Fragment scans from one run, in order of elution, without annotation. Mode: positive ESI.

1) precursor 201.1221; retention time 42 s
strong (>30%): 98.9754
medium (5-30%): 86.0980 110.0596 128.1060 153.1011 164.9958 183.0097
weak (<5%): 84.0454 116.9872 156.1013

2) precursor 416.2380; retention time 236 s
strong (>30%): 257.1499
medium (5-30%): 158.1177 167.1175 169.1385 172.0976 183.1490 184.1548 211.1438 213.1226 268.1009

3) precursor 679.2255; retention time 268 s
strong (>30%): 352.1145
medium (5-30%): 350.0991 353.1188
weak (<5%): 351.1040

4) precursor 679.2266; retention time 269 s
strong (>30%): 352.1150
medium (5-30%): 350.0997 353.1214
weak (<5%): 334.1054 351.1006 354.1212

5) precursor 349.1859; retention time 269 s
strong (>30%): 137.0457
medium (5-30%): 129.0566 138.0486 139.0490 233.1878 334.1047 349.1881
weak (<5%): 130.9686 142.0878 306.0706

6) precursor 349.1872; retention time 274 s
strong (>30%): 137.0454
medium (5-30%): 86.0979 156.0404 233.1897 234.1939
weak (<5%): 121.0891 137.0865 138.0476 173.1358 296.7049

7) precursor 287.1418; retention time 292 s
strong (>30%): 175.0148
medium (5-30%): 77.0394 119.0348 146.9194 147.1122 158.1082 176.0219 240.2349 241.2365 268.0949

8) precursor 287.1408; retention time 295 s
strong (>30%): 175.0150 268.0977 269.0994
medium (5-30%): 147.1142 176.0217 184.1153 203.1456 212.1080 240.2336 242.2426

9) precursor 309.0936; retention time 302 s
strong (>30%): 309.0938
medium (5-30%): 91.0523 151.1217 196.1299 223.9916 256.0471 266.0839 268.1012 280.0606 306.2849

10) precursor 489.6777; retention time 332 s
strong (>30%): 333.1114 342.1166
medium (5-30%): 268.0953 305.0800 314.0854 319.0952 328.1020 334.1153 489.6771
weak (<5%): 280.0630

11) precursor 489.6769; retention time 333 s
strong (>30%): 319.0954 333.1112 342.1158
medium (5-30%): 268.0960 280.0647 305.0801 314.0858 328.1013 334.1141 489.6767

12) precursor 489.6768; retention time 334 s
strong (>30%): 319.0958 333.1108 342.1162
medium (5-30%): 268.0965 305.0805 314.0857 328.1009 334.1147 343.1198 489.6774

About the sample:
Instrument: impact
Preparation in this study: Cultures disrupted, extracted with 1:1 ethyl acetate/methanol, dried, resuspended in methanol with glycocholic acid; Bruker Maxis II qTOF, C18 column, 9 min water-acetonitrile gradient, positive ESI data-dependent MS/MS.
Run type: medium control
Time: 72 h
Setting: static 24-well plate, 37 C
Medium: Cordwell artificial sputum medium
Dataset: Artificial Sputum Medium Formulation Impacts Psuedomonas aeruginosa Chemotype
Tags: artificial sputum medium, ASM, Biofilm
